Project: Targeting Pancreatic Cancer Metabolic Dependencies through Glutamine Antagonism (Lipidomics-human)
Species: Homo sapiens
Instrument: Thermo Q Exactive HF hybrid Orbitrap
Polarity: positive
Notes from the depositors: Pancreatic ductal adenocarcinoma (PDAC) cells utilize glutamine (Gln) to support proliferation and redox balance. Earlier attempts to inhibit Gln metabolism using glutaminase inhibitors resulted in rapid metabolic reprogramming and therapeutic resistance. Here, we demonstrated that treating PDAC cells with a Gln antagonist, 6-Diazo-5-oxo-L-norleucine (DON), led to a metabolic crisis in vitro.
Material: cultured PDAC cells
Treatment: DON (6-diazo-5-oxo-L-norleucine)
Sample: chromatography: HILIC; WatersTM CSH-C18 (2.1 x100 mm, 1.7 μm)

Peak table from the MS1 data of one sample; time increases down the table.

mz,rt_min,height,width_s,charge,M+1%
77.7072,11.72,6.9e4,35,-,-
121.4830,11.72,6.3e4,24,-,-
176.0134,11.72,6.2e4,10,-,-
77.7410,11.72,5.9e4,10,-,-
148.0796,11.72,5.3e4,7,-,-
77.7337,11.72,5.2e4,23,-,-
128.0708,11.72,5.0e4,17,-,-
553.0696,11.72,3.5e4,13,-,-
93.4706,11.72,3.4e4,17,-,-
77.6960,11.72,3.4e4,26,-,-
77.7691,11.72,3.3e4,42,-,-
77.7343,11.72,3.2e4,49,-,-
304.0732,11.72,3.0e4,13,-,-
115.0949,11.72,2.4e4,11,-,-
121.4265,11.74,1.4e5,10,-,-
121.5151,11.74,1.3e5,8,-,-
101.0602,11.74,1.2e5,14,-,-
184.6656,11.74,1.1e5,7,-,-
84.0593,11.74,8.2e4,7,-,-
485.7123,11.74,7.0e4,19,-,-
77.7412,11.74,5.1e4,20,-,-
182.0240,11.74,4.9e4,32,-,-
167.0700,11.74,4.0e4,12,-,-
77.7560,11.74,4.0e4,10,-,-
121.3816,11.74,3.7e4,37,-,-
180.0522,11.74,3.4e4,12,-,-
366.0240,11.74,2.8e4,14,-,-
263.0498,11.76,1.7e5,20,-,-
156.1128,11.76,1.5e5,5,-,-
121.4699,11.76,1.5e5,5,-,-
485.8852,11.76,1.5e5,11,-,-
183.5280,11.76,1.3e5,20,-,-
77.7179,11.76,1.3e5,8,-,-
80.9740,11.76,7.8e4,16,-,-
105.1108,11.76,5.6e4,13,-,-
134.0168,11.76,4.7e4,21,-,-
77.7744,11.76,4.5e4,24,-,-
77.7322,11.76,3.9e4,34,-,-
138.0548,11.76,3.5e4,16,-,-
125.2176,11.76,2.9e4,13,-,-
427.1055,11.78,2.2e5,18,-,-
184.6685,11.78,1.8e5,13,-,-
230.1864,11.78,1.3e5,19,-,-
389.1204,11.78,1.2e5,12,-,-
284.0324,11.78,1.1e5,24,-,-
184.6214,11.78,1.0e5,15,-,-
274.0685,11.78,8.6e4,15,-,-
98.0606,11.78,6.8e4,13,-,-
77.7068,11.78,6.6e4,17,-,-
77.7575,11.78,5.8e4,13,-,-
551.0850,11.78,3.9e4,13,-,-
255.0288,11.78,3.4e4,11,-,-
322.0700,11.78,2.8e4,7,-,-
121.4483,11.80,2.3e5,20,-,-
77.7298,11.80,1.9e5,8,-,-
77.7637,11.80,1.5e5,7,-,-
184.1150,11.80,1.3e5,14,-,-
183.9832,11.80,7.7e4,27,-,-
281.0574,11.80,7.3e4,5,-,-
184.1709,11.80,7.1e4,16,-,-
71.0735,11.80,6.2e4,14,-,-
184.1386,11.80,6.0e4,9,-,-
535.1200,11.80,5.7e4,9,-,-
163.1329,11.80,5.1e4,33,-,-
378.5697,11.80,4.7e4,15,-,-
77.7352,11.80,3.7e4,34,-,-
77.7530,11.83,1.7e5,6,-,-
308.1901,11.83,1.1e5,13,-,-
121.5155,11.83,9.2e4,9,-,-
233.0769,11.83,6.8e4,13,-,-
203.0465,11.83,6.8e4,14,-,-
319.0445,11.83,5.3e4,6,-,-
294.5800,11.83,3.7e4,13,-,-
89.0433,11.83,3.5e4,30,-,-
449.0877,11.83,3.1e4,12,-,-
284.1970,11.83,3.1e4,18,-,-
395.1604,11.85,1.8e5,24,-,-
77.7306,11.85,1.5e5,5,-,-
77.7537,11.85,1.4e5,6,-,-
121.4944,11.85,1.4e5,5,-,-
121.4508,11.85,1.3e5,8,-,-
74.0244,11.85,1.3e5,16,-,-
470.1431,11.85,1.2e5,32,-,-
121.4719,11.85,1.2e5,5,-,-
140.0109,11.85,1.1e5,21,-,-
121.4275,11.85,8.4e4,10,-,-
82.0529,11.85,7.4e4,13,-,-
121.5173,11.85,6.1e4,9,-,-
529.1031,11.85,5.7e4,20,-,-
254.0445,11.85,5.4e4,14,-,-
77.7687,11.85,2.8e4,11,-,-
361.0735,11.85,2.7e4,11,-,-
121.4582,11.85,2.6e4,13,-,-
130.0864,11.85,2.5e4,8,-,-
183.4837,11.87,1.1e5,12,-,-
310.1126,11.87,8.6e4,12,-,-
182.0243,11.87,7.4e4,16,-,-
355.0572,11.87,6.6e4,14,-,-
171.0768,11.87,6.0e4,10,-,-
311.0900,11.87,4.2e4,41,-,-
